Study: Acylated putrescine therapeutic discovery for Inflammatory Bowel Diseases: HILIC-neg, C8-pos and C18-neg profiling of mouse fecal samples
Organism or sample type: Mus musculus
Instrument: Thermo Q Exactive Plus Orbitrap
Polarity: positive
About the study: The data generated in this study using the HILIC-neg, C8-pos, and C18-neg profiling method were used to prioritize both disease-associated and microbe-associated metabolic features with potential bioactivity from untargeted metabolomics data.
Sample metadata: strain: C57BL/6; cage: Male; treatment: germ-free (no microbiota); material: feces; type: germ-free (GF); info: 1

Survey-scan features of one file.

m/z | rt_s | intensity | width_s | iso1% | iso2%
664.153 | 401 | 2.3e5 | 6 | 61 | -
595.435 | 401 | 2.1e5 | 8 | - | -
425.339 | 401 | 4.1e5 | 4 | 29 | -
649.477 | 401 | 2.3e5 | 7 | - | -
781.584 | 401 | 3.7e5 | 9 | 100 | -
663.819 | 401 | 2.4e5 | 5 | - | -
527.402 | 402 | 2.2e5 | 9 | 52 | -
782.587 | 402 | 1.8e5 | 9 | - | -
634.468 | 402 | 2.2e5 | 7 | 108 | -
649.143 | 402 | 2.1e5 | 7 | - | -
350.342 | 402 | 1.0e6 | 4 | 25 | -
687.824 | 402 | 2.0e5 | 4 | 28 | -
326.342 | 402 | 1.9e5 | 4 | - | -
393.315 | 404 | 7.1e5 | 4 | 30 | -
688.159 | 404 | 1.9e5 | 6 | - | -
756.877 | 404 | 1.7e5 | 5 | - | -
580.434 | 405 | 5.2e5 | 4 | 36 | -
591.418 | 405 | 3.6e5 | 16 | - | -
619.791 | 405 | 2.0e5 | 8 | 105 | -
673.483 | 405 | 1.9e5 | 7 | 71 | -
519.359 | 405 | 1.6e5 | 49 | - | -
450.431 | 405 | 7.3e5 | 4 | 30 | 6
605.116 | 405 | 2.0e5 | 7 | 116 | -
598.433 | 405 | 2.9e5 | 4 | - | -
629.457 | 405 | 2.1e5 | 7 | - | -
643.798 | 405 | 1.9e5 | 8 | - | -
673.149 | 405 | 1.7e5 | 7 | 30 | -
658.473 | 405 | 1.7e5 | 9 | 121 | -
592.421 | 405 | 1.7e5 | 16 | 31 | -
620.454 | 406 | 2.2e5 | 4 | 29 | -
742.202 | 406 | 2.0e5 | 5 | - | -
644.133 | 406 | 2.0e5 | 6 | - | -
629.123 | 407 | 1.8e5 | 7 | - | -
727.191 | 407 | 1.8e5 | 6 | 127 | -
582.473 | 407 | 4.5e5 | 4 | 49 | -
590.441 | 407 | 2.3e5 | 7 | 98 | -
624.446 | 408 | 5.6e5 | 4 | 35 | 12
712.851 | 408 | 2.5e5 | 6 | - | -
938.769 | 408 | 1.8e5 | 5 | - | -
616.406 | 408 | 5.9e5 | 6 | - | -
698.509 | 408 | 1.9e5 | 6 | - | -
936.763 | 409 | 8.2e5 | 6 | - | -
653.454 | 409 | 7.4e5 | 5 | 47 | 11
608.488 | 409 | 4.8e5 | 6 | 38 | 10
667.415 | 409 | 4.0e5 | 5 | 43 | 21
576.100 | 409 | 2.1e5 | 7 | - | -
567.420 | 409 | 5.1e5 | 4 | - | -
729.387 | 409 | 2.1e5 | 5 | 42 | -
424.334 | 409 | 4.1e5 | 5 | - | -
585.431 | 409 | 3.2e5 | 5 | 43 | -
423.326 | 409 | 2.7e5 | 5 | - | -
352.357 | 409 | 2.6e5 | 3 | 28 | -
712.516 | 409 | 2.4e5 | 6 | - | -
697.841 | 409 | 2.1e5 | 6 | 140 | -
675.414 | 409 | 1.7e5 | 5 | 50 | -
617.405 | 409 | 1.6e5 | 6 | - | -
425.341 | 410 | 6.6e5 | 4 | 31 | -
937.767 | 410 | 5.0e5 | 6 | - | -
661.399 | 410 | 4.0e5 | 5 | 43 | -
683.499 | 410 | 3.0e5 | 7 | - | -
447.323 | 410 | 2.5e5 | 4 | 38 | -
561.090 | 410 | 2.0e5 | 9 | - | -
832.618 | 410 | 1.8e5 | 9 | 103 | -
575.765 | 410 | 2.3e5 | 7 | - | -
669.159 | 410 | 2.0e5 | 8 | - | -
683.165 | 410 | 2.6e5 | 6 | 44 | -
614.448 | 410 | 2.3e5 | 5 | 70 | -
683.835 | 410 | 1.8e5 | 6 | 65 | -
433.331 | 411 | 7.4e5 | 9 | 29 | -
455.313 | 411 | 2.5e5 | 10 | - | -
600.107 | 411 | 2.1e5 | 5 | - | -
547.084 | 411 | 1.9e5 | 8 | - | -
810.605 | 411 | 5.0e5 | 8 | 82 | -
653.814 | 411 | 2.6e5 | 8 | - | -
668.490 | 412 | 3.1e5 | 5 | 85 | -
561.425 | 412 | 2.0e5 | 9 | - | -
453.370 | 412 | 6.4e5 | 5 | 28 | -
546.415 | 412 | 3.6e5 | 9 | - | -
413.378 | 412 | 3.0e5 | 5 | 30 | -
423.344 | 412 | 1.6e5 | 4 | - | -
599.773 | 412 | 1.7e5 | 8 | - | -
654.483 | 413 | 2.1e5 | 6 | - | -
546.749 | 413 | 3.6e5 | 7 | - | -
639.807 | 413 | 2.0e5 | 7 | - | -
399.347 | 414 | 2.2e5 | 5 | 23 | -
692.830 | 414 | 1.6e5 | 3 | - | -
654.149 | 414 | 2.8e5 | 8 | - | -
639.139 | 414 | 3.4e5 | 8 | 101 | -
439.354 | 415 | 2.0e5 | 6 | 33 | -
624.464 | 416 | 3.5e5 | 7 | 75 | -
625.132 | 417 | 1.7e5 | 8 | - | -
609.788 | 417 | 2.7e5 | 9 | 104 | -
717.188 | 417 | 2.3e5 | 7 | - | -
663.480 | 417 | 2.0e5 | 6 | - | -
633.794 | 417 | 1.7e5 | 8 | - | -
516.478 | 418 | 2.6e5 | 3 | - | -
717.857 | 418 | 1.8e5 | 7 | - | -
731.863 | 418 | 2.0e5 | 6 | 107 | -
717.522 | 418 | 2.5e5 | 7 | - | -
648.470 | 418 | 1.6e5 | 9 | 92 | -
397.346 | 419 | 7.7e5 | 4 | 31 | -
400.379 | 419 | 2.9e5 | 5 | 28 | -
252.046 | 419 | 2.4e5 | 33 | - | -
702.513 | 419 | 2.3e5 | 8 | 43 | -
419.329 | 419 | 1.8e5 | 4 | - | -
595.113 | 419 | 2.9e5 | 9 | 101 | -
682.577 | 419 | 1.9e5 | 5 | - | -
365.339 | 420 | 2.1e5 | 7 | - | -
688.506 | 420 | 1.9e5 | 8 | - | -
634.129 | 420 | 1.8e5 | 4 | 86 | -
702.847 | 421 | 2.9e5 | 7 | 73 | -
617.418 | 421 | 4.6e5 | 4 | 41 | -
393.334 | 421 | 4.5e5 | 4 | 20 | -
580.437 | 421 | 3.1e5 | 9 | 87 | -
615.368 | 421 | 2.9e5 | 12 | 52 | -
399.398 | 421 | 2.5e5 | 4 | 32 | -
840.629 | 421 | 2.4e5 | 9 | - | -
861.639 | 421 | 2.0e5 | 9 | 99 | -
938.779 | 421 | 1.9e5 | 5 | 58 | -
440.397 | 421 | 4.6e5 | 5 | 21 | -
814.527 | 421 | 4.5e5 | 4 | 44 | 17
383.331 | 421 | 3.7e5 | 5 | 33 | -
687.837 | 421 | 3.0e5 | 6 | 108 | -
488.446 | 421 | 2.0e5 | 5 | 34 | -
608.433 | 421 | 2.8e5 | 4 | 41 | -
579.462 | 421 | 2.2e5 | 4 | 33 | -
421.383 | 422 | 6.2e5 | 5 | 37 | -
480.390 | 422 | 4.9e5 | 5 | - | -
404.410 | 422 | 1.9e5 | 3 | 29 | -
411.324 | 422 | 1.9e5 | 4 | 27 | -
673.496 | 422 | 3.2e5 | 9 | 83 | -
575.423 | 423 | 3.4e5 | 4 | 30 | -
692.468 | 423 | 2.4e5 | 4 | - | -
553.441 | 423 | 1.7e5 | 4 | 31 | -
505.404 | 423 | 1.7e5 | 4 | 48 | -
590.181 | 423 | 1.6e5 | 7 | - | -
371.400 | 423 | 5.5e5 | 4 | 34 | -
839.626 | 423 | 5.1e5 | 10 | 97 | -
658.821 | 423 | 3.6e5 | 8 | - | -
712.178 | 423 | 1.6e5 | 6 | - | -
673.162 | 424 | 3.1e5 | 9 | 34 | -
469.365 | 424 | 3.0e5 | 4 | 36 | -
464.410 | 424 | 3.0e5 | 4 | 38 | -
934.642 | 424 | 5.6e5 | 3 | 64 | -
565.762 | 424 | 5.4e5 | 10 | 90 | -
939.597 | 424 | 4.0e5 | 4 | 63 | -
955.571 | 424 | 2.0e5 | 3 | 62 | 25
601.187 | 424 | 1.7e5 | 6 | - | -
658.486 | 425 | 3.5e5 | 7 | 25 | -
659.155 | 425 | 2.4e5 | 7 | - | -
766.221 | 425 | 1.8e5 | 7 | 75 | -
498.346 | 425 | 3.3e5 | 11 | - | -
644.479 | 425 | 2.5e5 | 8 | - | -
409.347 | 426 | 2.3e5 | 5 | 31 | -
579.174 | 426 | 1.8e5 | 7 | - | -
643.811 | 426 | 3.7e5 | 8 | 116 | -
629.804 | 426 | 2.5e5 | 7 | - | -
503.302 | 427 | 2.2e5 | 11 | - | -
751.545 | 427 | 2.5e5 | 6 | - | -
629.135 | 427 | 4.2e5 | 9 | 96 | -
751.211 | 428 | 1.9e5 | 7 | 46 | -
568.168 | 428 | 1.8e5 | 8 | - | -
751.879 | 428 | 1.6e5 | 7 | - | -
546.154 | 428 | 1.8e5 | 6 | - | -
614.460 | 428 | 4.0e5 | 10 | 100 | -
397.415 | 429 | 4.6e5 | 4 | 30 | -
416.410 | 429 | 3.7e5 | 4 | 21 | -
467.386 | 429 | 2.5e5 | 4 | - | -
736.535 | 429 | 2.3e5 | 7 | 108 | -
399.383 | 429 | 2.3e5 | 4 | 26 | -
557.161 | 429 | 1.6e5 | 8 | - | -
722.194 | 429 | 3.4e5 | 7 | 65 | -
913.175 | 429 | 1.7e5 | 9 | - | -
599.784 | 430 | 4.5e5 | 8 | - | -
453.370 | 430 | 3.7e5 | 14 | 34 | -
721.860 | 430 | 2.7e5 | 6 | - | -
615.129 | 430 | 2.5e5 | 9 | - | -
912.673 | 430 | 1.8e5 | 8 | - | -
638.466 | 431 | 1.7e5 | 7 | 70 | -
431.352 | 431 | 4.8e5 | 4 | 30 | -
612.557 | 431 | 2.4e5 | 4 | 41 | -
600.119 | 431 | 4.4e5 | 10 | 81 | -
707.184 | 431 | 3.3e5 | 7 | - | -
534.897 | 431 | 1.8e5 | 3 | 52 | -
707.853 | 431 | 2.5e5 | 6 | - | -
407.329 | 432 | 3.6e5 | 4 | 32 | -
453.334 | 432 | 1.9e5 | 3 | 31 | -
890.660 | 432 | 1.8e5 | 9 | - | -
692.509 | 432 | 4.0e5 | 8 | 30 | -
693.178 | 432 | 2.8e5 | 7 | - | -
432.405 | 432 | 8.7e5 | 4 | 30 | -
415.378 | 432 | 7.3e5 | 3 | 23 | -
707.519 | 432 | 3.5e5 | 8 | - | -
604.691 | 432 | 1.8e5 | 7 | 54 | -
800.243 | 432 | 1.7e5 | 4 | 85 | -
585.109 | 433 | 7.5e5 | 10 | 26 | -
692.843 | 433 | 3.9e5 | 9 | - | -
891.161 | 433 | 2.2e5 | 7 | - | -
397.368 | 433 | 1.8e5 | 4 | 35 | -
615.948 | 433 | 1.8e5 | 5 | - | -
